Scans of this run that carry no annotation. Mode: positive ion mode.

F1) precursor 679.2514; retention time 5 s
337.106 566
338.106 96
339.113 25
365.066 24
365.137 999
366.141 241
367.142 34
622.014 20

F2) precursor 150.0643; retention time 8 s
77.039 92
95.050 185
105.036 999
106.036 53

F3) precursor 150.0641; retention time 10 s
77.039 121
95.049 175
105.037 999
106.037 103
150.065 40

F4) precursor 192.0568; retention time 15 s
101.010 179
113.010 183
119.019 482
123.004 132
127.025 140
131.020 654
132.022 119
133.036 167
137.031 234
143.021 437
145.034 240
149.031 421
155.020 532
157.036 135
161.030 429
173.031 999
174.033 175
185.031 161

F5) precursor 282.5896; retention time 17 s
127.038 280
138.037 206
143.019 437
145.040 176
147.039 249
155.021 543
161.032 435
162.045 201
167.021 149
173.029 999
174.037 170
175.029 215
183.050 199
185.031 502
191.040 179
192.056 383
203.040 441
221.050 210

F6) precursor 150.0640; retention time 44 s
77.040 247
95.050 340
96.052 77
105.037 999
106.040 113
150.066 53

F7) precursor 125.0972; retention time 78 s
105.035 999

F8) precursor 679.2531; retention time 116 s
337.106 490
338.110 106
365.137 999
366.140 233
367.140 27

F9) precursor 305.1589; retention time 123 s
137.061 119
305.158 999

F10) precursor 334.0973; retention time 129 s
105.035 268
149.061 999
150.064 117
215.022 22

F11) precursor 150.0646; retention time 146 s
77.041 192
95.050 330
105.037 999
106.039 55
122.021 54
150.062 44

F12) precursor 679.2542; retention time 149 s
337.107 594
338.111 122
339.113 22
365.138 999
366.141 241
367.143 42

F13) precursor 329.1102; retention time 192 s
105.035 221
121.068 38
125.065 26
125.096 28
137.069 26
149.061 999
181.057 45
183.086 41
187.078 36
211.077 105
215.023 28
217.089 26
235.078 38
237.089 33
249.094 44
253.088 32
261.109 38
295.136 30

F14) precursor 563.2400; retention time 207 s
227.061 26
245.071 118
247.096 120
249.108 22
263.082 226
267.160 82
285.132 24
299.097 27
301.099 277
302.101 47
317.069 21
319.109 999
320.111 130
321.123 31
321.138 40
337.105 111
338.111 27
563.240 48

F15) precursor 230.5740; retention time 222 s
77.041 55
95.051 92
105.035 999
106.039 94
117.003 33
119.005 24
149.061 577
150.065 80
160.993 112
163.031 49
179.004 293
180.006 33
181.042 45
197.014 624
198.016 59
215.025 821
216.029 80
219.021 24

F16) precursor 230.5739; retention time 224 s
56.968 29
77.039 52
95.051 109
105.035 999
106.039 76
117.002 26
149.062 612
150.066 109
160.993 96
163.030 61
179.003 290
180.007 21
181.043 25
197.014 436
198.015 28
215.025 738
216.027 60
219.020 22

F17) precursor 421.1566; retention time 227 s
105.036 258
149.061 999
150.066 90
153.000 24
180.989 31
211.067 110
211.097 156
212.104 24
215.028 43
229.077 257
230.080 38
233.081 27
247.087 723
248.092 76
285.071 40
301.100 32
419.247 28
421.156 119

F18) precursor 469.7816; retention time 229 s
80.055 147
89.061 625
121.027 147
133.087 837
144.081 269
166.092 166
177.112 406
233.078 327
247.089 156
261.111 999
262.112 292
263.123 160
265.146 151
277.098 168
447.243 449
467.228 224
467.265 646
468.263 265

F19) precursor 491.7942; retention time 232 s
89.062 553
124.081 401
125.099 164
133.088 999
137.063 158
144.082 244
149.062 142
166.090 272
177.116 519
233.086 189
251.083 154
281.137 164
301.093 299
303.135 132
447.241 137
469.250 166
489.265 280
490.270 158

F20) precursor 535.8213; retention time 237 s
89.061 605
133.088 999
134.093 130
144.079 493
146.097 98
151.041 141
155.104 128
166.091 181
177.114 534
188.106 128
221.142 95
251.094 97
323.150 94
337.103 296
338.113 103
347.166 165
513.280 141
533.290 324

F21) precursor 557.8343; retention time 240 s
89.062 444
133.087 999
144.078 299
149.062 296
155.102 94
166.094 116
177.112 372
233.084 96
241.078 163
247.083 195
259.087 309
261.102 94
277.100 466
323.141 92
337.107 392
349.169 143
351.177 94
555.185 198

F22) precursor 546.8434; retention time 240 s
89.062 33
133.088 53
177.117 24
233.081 135
337.107 999
338.112 168
339.111 43
545.297 24

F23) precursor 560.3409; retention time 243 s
89.061 142
102.068 138
133.088 167
149.062 71
155.101 106
177.116 117
233.078 53
249.151 167
259.091 65
337.109 999
338.114 120
349.177 80
349.202 136
351.142 57
351.211 58
557.798 63

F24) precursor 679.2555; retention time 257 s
205.049 24
335.182 43
337.108 550
338.110 97
339.107 27
351.218 42
363.188 37
365.139 999
365.193 46
366.142 284
367.146 24
369.195 22

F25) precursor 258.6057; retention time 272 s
95.052 26
105.035 999
106.038 81
133.020 21
160.993 71
163.078 377
164.080 57
179.003 159
180.011 22
197.015 281
198.019 29
211.031 28
215.025 451
216.028 35
229.041 36

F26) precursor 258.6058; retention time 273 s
95.052 28
105.035 999
106.039 77
115.010 27
133.020 21
160.993 23
163.078 370
164.080 47
179.004 75
197.014 227
198.018 22
211.028 35
215.025 351
233.034 22

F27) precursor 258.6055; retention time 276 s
77.038 24
105.035 859
106.039 79
112.994 24
123.047 23
131.004 32
133.018 21
160.992 132
163.077 371
164.082 62
179.004 363
189.046 24
191.061 48
197.015 542
198.017 43
215.025 999
216.029 98
233.035 49

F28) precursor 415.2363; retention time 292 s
83.088 106
97.103 413
107.088 161
125.065 69
125.098 999
126.100 67
135.085 92
143.107 102
145.103 48
153.093 84
171.104 272
172.107 52
189.115 441
190.118 55
227.131 454
228.136 48
261.113 49
415.235 311

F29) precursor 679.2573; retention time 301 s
229.081 23
247.086 44
285.099 26
335.184 29
337.108 536
338.112 73
349.201 30
351.217 148
353.230 106
365.139 999
366.145 298
367.154 25
367.212 25
369.193 21
385.196 33
387.206 37

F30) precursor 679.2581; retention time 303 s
247.089 23
285.106 26
337.108 617
338.112 147
349.206 36
351.218 70
352.227 35
353.236 62
363.220 26
365.139 999
365.195 53
366.144 292
367.141 51
367.208 40
369.159 24
369.204 25
385.194 43
387.209 57

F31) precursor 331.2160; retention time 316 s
95.090 31
97.103 25
105.035 281
121.032 51
125.098 84
149.062 999
150.066 110
165.058 45
171.101 24
189.116 29
215.022 21
279.199 24

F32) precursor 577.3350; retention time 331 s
125.097 69
157.089 42
171.106 53
189.116 70
213.117 48
227.130 172
245.141 39
261.114 575
262.113 94
337.107 999
338.111 202
365.140 287
366.139 63
387.200 42
401.220 49
461.251 43
575.319 120
577.337 116

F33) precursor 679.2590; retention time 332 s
337.107 500
338.113 93
351.207 29
363.179 23
363.220 22
365.140 999
366.143 250
367.147 26
367.211 22
385.195 75
387.205 21
677.403 30

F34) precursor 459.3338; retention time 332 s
125.099 58
163.080 40
280.261 77
285.066 48
341.164 47
417.181 40
457.263 41
457.317 107
459.332 999

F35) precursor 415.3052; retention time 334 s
149.064 76
247.085 53
413.298 68
415.307 999

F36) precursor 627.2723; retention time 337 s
133.088 56
213.115 129
227.129 282
245.074 64
263.083 200
337.108 77
439.169 371
453.181 232
454.194 53
457.177 356
458.181 54
471.193 154
624.038 999
624.347 59
625.045 143
625.256 63
625.324 142
627.274 909

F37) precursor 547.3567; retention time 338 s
125.096 125
171.105 60
189.115 150
217.145 45
227.130 71
233.083 171
245.139 78
261.115 47
267.062 41
319.189 44
335.223 95
337.108 999
338.111 274
359.248 53
369.232 40
387.240 122
544.326 55
545.355 264

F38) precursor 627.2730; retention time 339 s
213.120 70
227.130 196
277.222 71
301.099 76
337.108 104
365.136 78
401.220 75
439.172 121
453.183 110
457.182 146
542.012 171
623.036 91
624.039 999
624.310 455
625.040 176
625.251 79
625.326 389
627.279 249

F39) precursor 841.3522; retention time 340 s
279.178 52
280.176 14
339.198 78
340.201 30
399.217 16
421.205 14
493.278 13
527.314 15
541.240 30
601.267 26
661.285 34
662.294 24
721.308 118
722.312 49
781.332 384
782.338 157
783.341 22
841.352 999

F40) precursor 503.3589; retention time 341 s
125.099 46
261.112 59
317.181 53
399.152 42
417.156 36
501.281 80
501.337 205
503.359 999

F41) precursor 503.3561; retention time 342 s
125.097 43
215.023 31
235.078 34
261.111 104
263.084 32
317.178 62
399.148 31
417.163 40
501.279 76
501.340 217
503.358 999

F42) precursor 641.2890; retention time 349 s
189.115 50
227.065 52
227.130 432
228.136 52
245.071 106
263.085 214
301.100 101
335.222 61
337.107 88
397.158 78
415.167 121
453.185 739
454.191 153
471.191 443
472.197 140
638.379 52
639.338 107
641.290 999

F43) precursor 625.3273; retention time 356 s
393.974 33
455.990 26
475.996 30
477.994 52
540.011 127
541.014 26
558.021 41
622.033 999
623.036 261

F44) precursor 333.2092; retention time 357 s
105.035 267
149.062 999
150.065 108
179.004 20
197.015 33
215.026 58
285.065 22

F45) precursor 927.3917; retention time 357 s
305.195 21
365.217 49
609.301 19
611.280 52
612.279 30
613.297 95
614.299 64
627.281 21
687.288 19
747.340 53
807.355 92
808.353 34
867.250 20
867.368 306
868.375 101
869.372 54
925.376 20
927.391 999

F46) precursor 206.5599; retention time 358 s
77.040 74
78.044 45
95.051 149
105.036 999
106.041 69
117.003 60
150.982 73
160.994 273
168.998 51
179.005 454
180.008 50
197.015 778
198.001 56
202.017 64

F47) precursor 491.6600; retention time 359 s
105.035 285
149.062 511
150.065 56
179.004 34
197.015 61
215.026 95
267.058 62
273.081 26
285.068 83
334.100 999
335.103 132
336.097 25
345.068 35
371.084 125
372.087 26
389.095 87
475.111 287
476.114 85

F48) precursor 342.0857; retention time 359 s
95.051 51
105.035 999
106.039 79
149.062 668
150.065 70
150.987 193
163.078 90
168.997 88
177.003 43
194.975 34
195.012 113
212.987 172
220.995 32
230.998 53
239.004 219
257.014 40
265.017 52
283.030 204

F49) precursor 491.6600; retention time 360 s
105.035 307
149.062 537
150.066 53
179.004 39
197.015 65
215.026 99
267.057 63
273.081 28
285.068 82
334.100 999
335.102 129
336.096 26
345.068 31
371.084 127
372.088 26
389.094 93
475.111 292
476.114 87

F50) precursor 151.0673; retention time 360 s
77.040 196
95.051 304
96.054 37
105.037 999
106.040 167
149.062 180

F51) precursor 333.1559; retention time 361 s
105.035 331
106.039 26
149.062 999
150.065 114
179.004 39
197.015 80
215.025 115

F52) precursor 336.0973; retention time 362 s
77.039 29
95.051 58
105.036 904
106.039 107
149.062 999
150.066 166
151.068 46
160.993 112
179.004 281
180.007 24
197.015 487
198.019 39
215.025 804
216.029 68
233.037 39
249.045 22
267.057 74
285.069 100

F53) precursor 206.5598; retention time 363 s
77.042 116
95.049 127
105.035 991
106.040 72
150.987 198
160.991 137
168.997 97
179.005 451
197.016 999
198.016 75

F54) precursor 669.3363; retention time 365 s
334.100 44
337.110 55
353.084 203
353.206 28
354.086 63
355.220 143
356.222 27
369.197 27
371.213 88
372.220 27
373.230 999
374.234 223
375.235 42
389.222 38
391.241 349
392.245 97
396.251 25
669.336 206

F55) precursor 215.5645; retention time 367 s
56.968 89
77.040 113
95.051 192
105.036 706
117.006 48
160.994 268
179.005 447
197.015 999
198.017 48

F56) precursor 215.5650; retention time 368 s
56.970 68
95.051 117
105.037 999
106.032 66
160.993 285
179.005 468
197.015 917
198.018 98

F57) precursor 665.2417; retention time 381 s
247.089 25
335.223 23
337.108 777
338.111 190
351.124 999
352.127 182
353.126 37
353.204 32
369.195 21
371.213 77
385.193 21
389.226 26
663.340 33
663.384 22
663.431 40

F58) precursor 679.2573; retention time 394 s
335.223 21
337.108 999
338.112 194
339.115 30
365.140 616
366.143 128

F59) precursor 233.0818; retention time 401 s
77.041 56
95.050 61
105.036 638
106.038 36
117.004 60
160.993 126
179.004 429
182.999 31
197.015 848
198.018 93
201.010 39
211.030 25
215.025 999
216.030 101
219.016 39

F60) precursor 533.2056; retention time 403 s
105.035 784
106.039 76
163.078 960
164.082 119
197.015 95
215.026 152
295.090 51
301.113 358
362.132 999
363.134 125
381.106 150
399.116 513
400.119 118
503.143 912
504.146 291
505.147 58
521.153 336
522.157 112

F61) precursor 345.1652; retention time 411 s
105.035 999
106.039 83
163.078 995
164.081 118

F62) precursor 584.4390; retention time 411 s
89.062 69
102.071 46
121.067 139
124.083 50
133.088 178
163.080 49
166.094 56
177.116 106
241.220 59
242.288 999
243.292 188
247.211 119
291.234 61
407.205 80
451.235 79
581.013 347
581.345 299
581.685 141

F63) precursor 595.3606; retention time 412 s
89.061 63
102.069 44
121.066 67
124.084 40
133.088 184
144.081 73
166.093 55
177.115 102
188.107 35
247.208 72
291.235 48
407.210 66
451.234 69
452.236 30
495.262 48
593.349 362
593.681 354
595.353 999

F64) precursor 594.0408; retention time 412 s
89.060 525
102.069 210
121.068 221
133.089 999
144.079 572
147.081 306
165.096 211
166.091 434
177.115 594
188.108 300
221.144 181
247.211 642
291.236 398
407.204 361
451.236 494
495.261 371
591.408 378
592.361 193

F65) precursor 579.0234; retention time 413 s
89.060 501
102.069 315
121.067 443
124.082 369
133.088 999
144.080 271
147.082 197
166.092 206
177.116 589
247.210 628
291.237 287
365.138 253
407.207 339
451.233 637
495.258 333
539.292 198
577.347 239
577.380 247

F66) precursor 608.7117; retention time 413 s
89.061 47
121.068 59
133.087 111
144.074 28
147.082 38
149.097 29
166.093 57
177.115 92
247.208 56
267.160 43
291.234 35
363.179 30
365.137 53
407.213 59
451.233 65
495.261 37
605.429 999
606.431 518

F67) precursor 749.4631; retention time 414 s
89.062 33
133.088 82
144.080 31
155.101 18
166.092 28
177.115 46
188.107 21
221.143 18
247.210 55
291.237 49
407.207 24
451.236 23
495.263 16
707.301 16
746.447 54
746.956 50
747.454 32
749.456 999

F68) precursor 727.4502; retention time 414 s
89.062 28
102.070 18
121.067 23
124.083 20
133.088 93
144.079 34
165.094 17
166.094 31
177.116 51
247.210 56
291.236 44
407.209 17
451.234 24
495.262 16
724.435 58
724.939 59
725.443 32
727.442 999

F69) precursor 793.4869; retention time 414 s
89.062 35
124.083 18
133.088 82
144.079 39
147.083 15
165.094 21
166.093 32
177.115 52
188.105 16
247.210 48
291.236 48
407.209 26
451.235 27
495.265 15
790.475 56
790.985 74
791.495 43
793.482 999

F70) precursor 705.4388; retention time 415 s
163.079 27
365.141 999
366.144 195
367.147 21
705.429 178

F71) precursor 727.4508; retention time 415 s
89.062 35
102.070 15
121.068 26
124.084 16
133.089 82
144.081 31
165.095 18
166.093 29
177.116 40
247.211 48
291.238 43
407.212 20
451.238 21
495.262 16
724.440 61
724.940 47
725.443 24
727.446 999

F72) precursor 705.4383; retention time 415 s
133.089 48
177.116 23
247.211 30
291.238 21
365.143 999
366.146 194
367.150 22
702.423 35
702.927 31
705.433 641

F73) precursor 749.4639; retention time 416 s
89.062 32
121.067 15
133.089 82
144.081 41
165.094 14
166.095 28
177.116 43
188.108 17
221.145 14
247.211 47
291.239 40
407.210 25
451.237 30
495.268 18
746.450 51
746.956 44
747.452 26
749.459 999

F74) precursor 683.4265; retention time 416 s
89.062 29
121.067 20
133.089 66
144.080 22
177.117 33
247.211 41
291.239 30
337.109 24
338.116 24
341.274 30
365.142 67
366.147 66
407.212 18
451.237 18
680.409 64
680.911 45
681.415 26
683.419 999

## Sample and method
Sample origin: Homo sapiens
Acquired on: maXis
Preparation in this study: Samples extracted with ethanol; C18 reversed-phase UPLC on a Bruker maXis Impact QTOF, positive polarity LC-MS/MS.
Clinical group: healthy late preterm infant
Material: skin swab
Method: C18 RP-UPLC maXis Impact positive mode
Keywords: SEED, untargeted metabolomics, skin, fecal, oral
